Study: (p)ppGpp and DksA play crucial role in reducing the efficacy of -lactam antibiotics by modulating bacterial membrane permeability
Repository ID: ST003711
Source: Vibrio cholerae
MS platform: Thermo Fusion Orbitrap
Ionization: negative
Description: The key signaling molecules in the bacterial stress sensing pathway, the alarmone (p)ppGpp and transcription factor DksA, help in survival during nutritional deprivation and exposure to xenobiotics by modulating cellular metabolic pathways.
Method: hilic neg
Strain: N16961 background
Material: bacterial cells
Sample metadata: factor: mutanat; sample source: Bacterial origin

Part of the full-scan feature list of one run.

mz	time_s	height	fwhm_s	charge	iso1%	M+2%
185.1183	79	2.9e4	9	-	-	-
746.4983	79	2.5e4	9	-	-	-
369.1921	79	2.1e4	7	-	-	-
812.4859	79	2.1e4	9	-	-	-
772.4541	79	2.0e4	7	-	-	-
744.4828	79	1.9e4	7	-	-	-
173.1183	79	1.7e4	9	-	-	-
227.1290	79	1.5e4	11	-	-	-
243.1240	79	1.5e4	11	-	-	-
317.1971	79	1.4e4	7	-	-	-
301.1212	79	9.8e3	7	-	-	-
273.1346	79	9.4e3	9	-	-	-
160.9113	79	8.7e3	30	-	-	-
331.1765	79	7.7e3	11	-	-	-
359.2076	79	7.4e3	12	-	-	-
271.1190	79	7.3e3	9	-	-	-
159.1025	81	4.9e4	7	-	-	-
157.0869	81	4.9e4	11	-	-	-
265.1576	81	4.8e4	5	-	-	-
297.1345	81	3.9e4	5	-	-	-
475.1611	81	3.5e4	5	-	-	-
123.0450	81	2.9e4	5	-	-	-
357.1558	81	2.5e4	7	-	-	-
329.2336	81	2.4e4	7	-	-	-
409.2364	81	1.9e4	7	-	-	-
187.0976	81	1.8e4	11	-	-	-
199.0976	81	1.6e4	9	-	-	-
175.0975	81	1.6e4	7	-	-	-
215.0925	81	1.5e4	5	-	-	-
185.0819	81	1.3e4	14	-	-	-
257.1396	81	1.2e4	11	-	-	-
173.0818	81	9.6e3	11	-	-	-
385.1870	81	8.4e3	11	-	-	-
271.1917	81	8.3e3	7	-	-	-
213.1133	81	7.8e3	12	-	-	-
116.0796	81	7.3e3	35	-	-	-
275.1503	81	7.0e3	7	-	-	-
313.1196	83	3.9e4	5	-	-	-
627.2812	83	3.4e4	5	-	-	-
122.0372	83	2.8e4	7	-	-	-
83.0500	83	2.4e4	7	-	-	-
224.1656	83	2.4e4	11	-	-	-
172.0978	83	2.3e4	9	-	-	-
243.1603	83	2.1e4	7	-	-	-
171.0661	83	1.4e4	11	-	-	-
468.2374	83	1.4e4	5	-	-	-
157.0505	83	1.2e4	19	-	-	-
261.1345	83	9.5e3	9	-	-	-
74.0245	83	9.0e3	21	-	-	-
234.9759	85	3.1e4	21	-	-	-
99.0450	85	1.7e4	21	-	-	-
236.9713	85	1.3e4	21	-	-	-
166.0271	85	1.2e4	11	-	-	-
187.0248	85	9.7e3	7	-	-	-
140.9860	85	8.8e3	32	-	-	-
164.0716	85	8.1e3	32	-	-	-
117.0555	86	4.4e4	18	-	-	-
232.9755	86	4.0e4	18	-	-	-
143.9155	86	3.4e4	12	-	-	-
202.9874	86	2.4e4	19	-	-	-
201.0255	86	2.2e4	18	-	-	-
179.0381	86	1.8e4	27	-	-	-
374.2220	86	1.7e4	9	-	-	-
119.0168	86	1.6e4	28	-	-	-
261.1378	86	1.5e4	12	-	-	-
487.3060	86	1.2e4	9	-	-	-
152.8514	86	1.1e4	11	-	-	-
95.0249	86	1.0e4	19	-	-	-
154.8494	86	9.2e3	9	-	-	-
109.0406	86	9.1e3	46	-	-	-
142.9171	86	7.7e3	7	-	-	-
240.9524	86	7.3e3	25	-	-	-
218.9598	86	7.0e3	16	-	-	-
88.0038	86	7.0e3	34	-	-	-
378.2280	86	6.3e3	7	-	-	-
188.9717	86	6.0e3	14	-	-	-
231.9786	86	5.6e3	9	-	-	-
356.1036	88	4.5e4	16	1	14	-
96.9696	88	3.8e4	25	-	-	-
144.9732	88	2.3e4	37	-	-	-
231.9504	88	2.2e4	9	-	-	-
243.1715	88	2.0e4	23	-	-	-
285.1822	88	1.5e4	14	-	-	-
314.7310	88	1.3e4	14	-	-	-
158.9950	88	1.3e4	32	-	-	-
388.6642	88	1.1e4	14	-	-	-
390.6612	88	7.6e3	14	-	-	-
124.0402	88	7.1e3	35	-	-	-
272.8745	88	6.8e3	9	-	-	-
298.7569	88	6.4e3	14	-	-	-
446.6222	88	5.8e3	12	-	-	-
263.1347	88	5.5e3	9	-	-	-
408.9465	88	5.3e3	18	-	-	-
184.8865	88	5.0e3	7	-	-	-
338.7755	88	4.8e3	12	-	-	-
248.8299	88	4.7e3	12	-	-	-
134.0471	90	4.9e4	23	-	-	-
296.0825	90	2.8e4	14	-	-	-
342.0879	90	2.2e4	14	-	-	-
118.9693	90	1.1e4	18	-	-	-
